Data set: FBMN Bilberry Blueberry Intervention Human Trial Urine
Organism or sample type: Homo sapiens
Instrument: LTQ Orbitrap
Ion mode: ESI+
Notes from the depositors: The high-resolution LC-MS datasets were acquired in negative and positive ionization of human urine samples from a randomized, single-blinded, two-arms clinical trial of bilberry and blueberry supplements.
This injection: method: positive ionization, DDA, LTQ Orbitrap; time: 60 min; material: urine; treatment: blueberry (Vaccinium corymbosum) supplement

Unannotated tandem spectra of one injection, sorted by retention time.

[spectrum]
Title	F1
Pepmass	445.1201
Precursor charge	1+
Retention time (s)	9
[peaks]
120.086 / 0.15
193.062 / 0.13
193.077 / 0.13
193.107 / 0.13
193.157 / 0.14
193.180 / 0.12
193.217 / 0.12
262.822 / 0.12
270.194 / 0.19
341.073 / 0.44
343.277 / 0.13
352.903 / 0.17
409.287 / 0.14
429.088 / 1.00

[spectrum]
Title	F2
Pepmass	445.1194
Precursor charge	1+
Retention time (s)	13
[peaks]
120.081 / 0.15
193.025 / 0.12
193.061 / 0.11
193.106 / 0.13
193.168 / 0.13
193.200 / 0.19
262.839 / 0.13
270.180 / 0.16
341.022 / 0.13
341.086 / 0.48
343.299 / 0.15
352.890 / 0.16
409.266 / 0.10
429.089 / 1.00

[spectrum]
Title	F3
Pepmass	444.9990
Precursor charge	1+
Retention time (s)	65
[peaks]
193.088 / 0.05
193.110 / 0.06
193.150 / 0.05
193.191 / 0.06
193.222 / 0.04
252.972 / 1.00
262.839 / 0.05
270.227 / 0.04
319.342 / 0.04
341.012 / 0.04
341.061 / 0.19
343.301 / 0.06
348.937 / 0.04
429.090 / 0.07

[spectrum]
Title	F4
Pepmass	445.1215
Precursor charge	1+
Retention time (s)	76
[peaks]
193.090 / 0.11
193.106 / 0.08
193.143 / 0.21
193.171 / 0.10
193.202 / 0.12
193.220 / 0.16
193.241 / 0.13
262.848 / 0.12
319.372 / 0.08
319.667 / 0.08
341.029 / 0.11
341.088 / 0.49
343.312 / 0.16
429.089 / 1.00

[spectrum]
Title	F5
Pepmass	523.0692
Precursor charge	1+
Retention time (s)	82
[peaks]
182.081 / 0.29
193.158 / 0.10
193.243 / 0.07
262.826 / 0.09
270.199 / 0.09
319.273 / 0.06
341.055 / 0.29
343.286 / 0.06
352.913 / 0.09
409.292 / 0.08
443.112 / 1.00
467.246 / 0.17
474.925 / 0.07
480.350 / 0.06

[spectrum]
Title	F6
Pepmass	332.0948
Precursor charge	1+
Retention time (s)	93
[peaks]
94.891 / 0.05
120.096 / 0.06
168.214 / 0.04
172.939 / 0.05
193.111 / 0.07
193.138 / 0.10
193.172 / 0.06
193.224 / 0.07
195.062 / 0.07
250.204 / 0.04
262.836 / 0.08
270.215 / 0.09
314.081 / 1.00
314.136 / 0.05

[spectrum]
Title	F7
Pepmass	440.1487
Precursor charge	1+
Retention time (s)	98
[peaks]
120.098 / 0.14
193.035 / 0.15
193.113 / 0.19
193.211 / 0.14
193.240 / 0.14
203.081 / 0.36
221.093 / 0.68
270.222 / 0.16
306.051 / 1.00
324.062 / 0.35
341.089 / 0.44
343.297 / 0.15
352.942 / 0.18
396.066 / 0.14

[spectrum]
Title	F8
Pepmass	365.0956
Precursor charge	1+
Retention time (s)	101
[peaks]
120.100 / 0.07
183.051 / 1.00
193.133 / 0.14
193.162 / 0.10
193.205 / 0.08
262.841 / 0.12
270.209 / 0.06
319.226 / 0.06
319.382 / 0.08
340.979 / 0.06
341.081 / 0.20
341.121 / 0.18
343.302 / 0.11
352.983 / 0.08

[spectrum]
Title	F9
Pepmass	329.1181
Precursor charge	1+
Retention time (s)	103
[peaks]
168.214 / 0.04
193.107 / 0.08
193.142 / 0.05
193.182 / 0.05
193.206 / 0.05
193.243 / 0.05
242.048 / 0.40
252.997 / 0.09
262.839 / 0.06
268.064 / 0.19
285.091 / 0.17
314.069 / 1.00
319.178 / 0.04
319.345 / 0.05

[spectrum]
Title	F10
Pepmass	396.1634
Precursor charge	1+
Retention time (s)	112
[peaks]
151.061 / 0.69
193.068 / 0.12
193.093 / 0.13
193.114 / 0.09
193.144 / 0.13
193.173 / 0.11
193.228 / 0.12
262.841 / 0.14
270.225 / 0.11
283.104 / 1.00
341.040 / 0.41
343.299 / 0.12
352.945 / 0.09
352.961 / 0.09

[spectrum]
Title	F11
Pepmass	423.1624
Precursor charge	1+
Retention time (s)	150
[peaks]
193.070 / 0.08
193.089 / 0.06
193.109 / 0.08
193.165 / 0.06
193.205 / 0.07
193.227 / 0.06
227.103 / 1.00
262.842 / 0.07
270.254 / 0.08
341.087 / 0.18
341.127 / 0.08
343.303 / 0.07
352.990 / 0.06
409.375 / 0.05

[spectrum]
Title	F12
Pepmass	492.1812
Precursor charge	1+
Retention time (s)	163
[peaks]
193.076 / 0.12
193.107 / 0.11
193.193 / 0.14
193.238 / 0.14
260.103 / 0.24
262.834 / 0.11
270.269 / 0.10
341.059 / 0.42
343.293 / 0.10
352.999 / 0.12
389.147 / 0.10
407.156 / 1.00
467.258 / 0.23
474.930 / 0.11
